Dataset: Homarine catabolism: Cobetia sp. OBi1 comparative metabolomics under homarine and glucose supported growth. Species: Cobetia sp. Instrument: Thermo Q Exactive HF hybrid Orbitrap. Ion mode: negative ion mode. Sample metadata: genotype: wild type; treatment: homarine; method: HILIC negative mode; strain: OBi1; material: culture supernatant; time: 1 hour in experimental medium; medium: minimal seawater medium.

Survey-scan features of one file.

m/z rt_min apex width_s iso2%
211.007 1.88 2.1e5 5 -
228.161 1.90 3.1e5 6 -
154.087 1.90 1.7e5 34 -
188.035 1.91 2.0e5 8 -
231.124 1.91 2.0e5 7 -
61.998 1.93 3.1e5 10 -
79.956 1.93 3.0e5 4 -
157.012 1.93 1.7e5 18 -
166.014 1.93 1.6e5 4 -
296.143 1.93 1.5e5 13 -
437.107 1.93 1.4e5 10 -
175.097 1.93 1.4e5 12 -
123.913 1.93 1.1e5 11 -
715.143 1.94 3.7e5 6 -
117.091 1.94 2.9e5 9 -
220.976 1.94 2.8e5 6 -
421.004 1.94 2.7e5 7 -
248.080 1.94 2.4e5 34 -
227.202 1.94 2.3e5 23 -
227.217 1.94 2.3e5 14 -
123.056 1.94 2.2e5 8 -
82.029 1.94 1.9e5 7 -
177.055 1.94 1.3e5 12 -
141.091 1.96 1.8e5 12 -
146.024 1.96 1.5e5 23 -
101.023 1.96 1.3e5 21 -
281.161 1.97 2.4e5 7 -
189.113 1.97 2.3e5 9 -
61.017 1.97 2.3e5 4 -
206.163 1.97 1.6e5 34 -
292.192 1.97 1.0e5 8 -
258.045 1.99 3.7e5 6 -
271.044 1.99 2.6e5 6 -
145.051 1.99 2.4e5 8 -
172.991 1.99 2.3e5 4 -
134.035 1.99 1.5e5 7 -
229.018 2.00 3.0e5 6 -
159.102 2.00 2.9e5 7 -
120.056 2.00 2.4e5 11 -
148.070 2.02 3.5e5 9 -
237.135 2.02 2.1e5 7 -
304.066 2.02 1.2e5 6 -
226.011 2.04 3.0e5 7 -
443.060 2.04 2.1e5 7 -
185.118 2.04 1.6e5 9 -
200.006 2.05 1.5e5 6 -
687.113 2.05 1.4e5 5 -
61.027 2.05 1.1e5 76 -
139.937 2.07 1.1e5 21 -
123.981 2.07 7.6e4 10 -
163.040 2.08 3.4e5 7 -
429.044 2.08 2.7e5 8 -
673.097 2.08 1.6e5 5 -
89.023 2.08 1.2e5 74 -
238.072 2.10 3.6e5 9 -
183.066 2.10 1.2e5 14 -
358.957 2.11 2.8e5 12 -
149.024 2.11 1.4e5 6 -
383.193 2.11 8.9e4 5 -
141.019 2.11 8.1e4 5 -
72.008 2.13 1.3e5 23 -
174.970 2.14 2.0e5 7 -
100.039 2.14 1.3e5 30 -
227.211 2.14 1.3e5 11 -
303.034 2.14 9.7e4 5 -
193.108 2.16 1.4e5 4 -
135.035 2.16 8.6e4 13 -
255.013 2.17 3.7e5 5 -
127.076 2.17 2.1e5 15 -
217.108 2.17 1.7e5 12 -
125.060 2.17 1.6e5 9 -
436.935 2.19 1.5e5 10 -
205.025 2.19 1.4e5 11 -
241.018 2.19 9.9e4 10 -
261.135 2.20 2.0e5 5 -
151.092 2.20 1.9e5 7 -
339.167 2.20 1.4e5 5 -
256.029 2.22 2.8e5 6 -
161.081 2.22 2.4e5 5 -
205.108 2.22 2.0e5 5 -
127.039 2.22 1.6e5 9 -
272.024 2.22 1.4e5 5 -
115.003 2.22 1.1e5 31 -
229.026 2.22 9.5e4 5 -
155.071 2.22 9.2e4 5 -
96.008 2.22 8.8e4 15 -
61.036 2.22 7.8e4 6 -
233.103 2.23 3.6e5 5 -
225.161 2.23 3.4e5 5 -
145.086 2.23 2.6e5 5 -
201.113 2.23 2.5e5 15 -
324.019 2.23 2.4e5 3 -
123.044 2.23 2.4e5 5 -
127.050 2.23 2.1e5 4 -
196.054 2.23 2.1e5 4 -
175.097 2.23 2.0e5 5 -
201.077 2.23 1.8e5 7 -
166.081 2.23 1.5e5 5 -
164.071 2.23 1.3e5 7 -
169.050 2.23 1.3e5 5 -
197.082 2.23 1.1e5 12 -
141.055 2.23 1.1e5 12 -
111.044 2.23 9.5e4 8 -
185.045 2.23 8.9e4 7 -
193.087 2.23 8.9e4 5 -
189.113 2.25 3.6e5 5 -
117.055 2.25 3.6e5 4 -
159.066 2.25 3.4e5 5 -
241.145 2.25 3.1e5 5 -
113.035 2.25 3.0e5 9 -
119.024 2.25 2.8e5 5 -
167.997 2.25 2.6e5 3 -
215.092 2.25 2.4e5 8 -
203.092 2.25 2.3e5 5 -
151.039 2.25 2.1e5 9 -
211.098 2.25 1.7e5 5 -
419.079 2.25 1.6e5 4 -
144.045 2.25 1.3e5 8 -
113.060 2.25 1.3e5 9 -
229.108 2.25 1.3e5 6 -
123.056 2.25 1.3e5 26 -
192.066 2.25 1.2e5 5 -
231.088 2.25 1.1e5 5 -
168.030 2.25 1.1e5 5 -
170.082 2.25 1.1e5 9 -
136.040 2.25 1.0e5 9 -
185.035 2.25 1.0e5 6 -
245.140 2.25 9.2e4 5 -
118.040 2.25 8.1e4 21 -
126.904 2.25 8.0e4 9 -
111.008 2.25 5.9e4 8 -
204.034 2.26 3.1e5 7 -
241.051 2.26 2.6e5 5 -
189.077 2.26 1.8e5 6 -
227.129 2.26 1.5e5 4 -
221.082 2.26 8.0e4 8 -
110.035 2.28 8.5e4 9 -
168.050 2.29 1.4e5 12 -
238.089 2.29 8.8e4 33 -
133.991 2.31 2.3e5 5 -
212.132 2.31 1.1e5 8 -
497.174 2.32 1.3e5 23 -
185.986 2.32 1.1e5 26 -
128.034 2.32 1.0e5 76 -
265.158 2.32 6.2e4 17 -
82.960 2.32 6.1e4 10 -
100.003 2.32 4.9e4 8 -
299.093 2.34 1.0e5 26 -
259.074 2.35 3.2e5 109 -
227.057 2.35 1.0e5 11 -
292.193 2.35 7.9e4 15 -
111.019 2.35 5.6e4 8 -
123.936 2.35 4.7e4 13 -
91.029 2.37 2.4e5 5 -
92.024 2.37 2.1e5 18 -
164.035 2.37 1.1e5 40 -
148.051 2.37 1.0e5 16 -
150.067 2.37 9.5e4 11 -
95.024 2.37 9.3e4 7 -
87.019 2.37 8.1e4 23 -
138.067 2.37 7.0e4 14 -
249.970 2.37 6.3e4 4 -
560.877 2.38 1.1e5 31 -
163.062 2.38 8.6e4 8 -
194.940 2.38 7.9e4 7 -
102.055 2.40 1.9e5 85 -
100.985 2.40 1.4e5 97 -
169.098 2.40 1.4e5 59 -
136.051 2.40 9.3e4 4 -
82.029 2.40 9.2e4 14 -
122.035 2.40 5.7e4 13 -
170.061 2.42 3.1e5 26 -
105.935 2.42 2.6e5 23 -
346.873 2.42 1.2e5 29 -
125.899 2.43 3.3e5 20 -
232.925 2.43 1.5e5 34 -
216.830 2.45 1.5e5 16 -
489.035 2.45 1.4e5 20 -
209.999 2.45 1.3e5 23 -
107.933 2.45 1.2e5 22 -
121.051 2.45 1.0e5 14 -
413.054 2.45 9.9e4 20 -
348.871 2.45 8.4e4 18 -
426.840 2.46 2.0e5 15 -
115.939 2.46 9.4e4 23 -
214.833 2.48 3.2e5 19 -
475.191 2.48 1.9e5 16 -
173.957 2.48 1.6e5 66 -
64.000 2.48 1.4e5 44 -
196.867 2.48 1.2e5 16 -
99.019 2.48 7.9e4 12 -
93.017 2.48 5.9e4 10 -
428.838 2.49 1.8e5 15 -
130.930 2.49 8.5e4 26 -
294.800 2.49 8.3e4 6 -
292.803 2.49 6.9e4 6 -
127.896 2.51 1.2e5 32 -
134.035 2.51 1.1e5 13 -
157.991 2.52 1.1e5 19 -
153.981 2.52 9.3e4 17 -
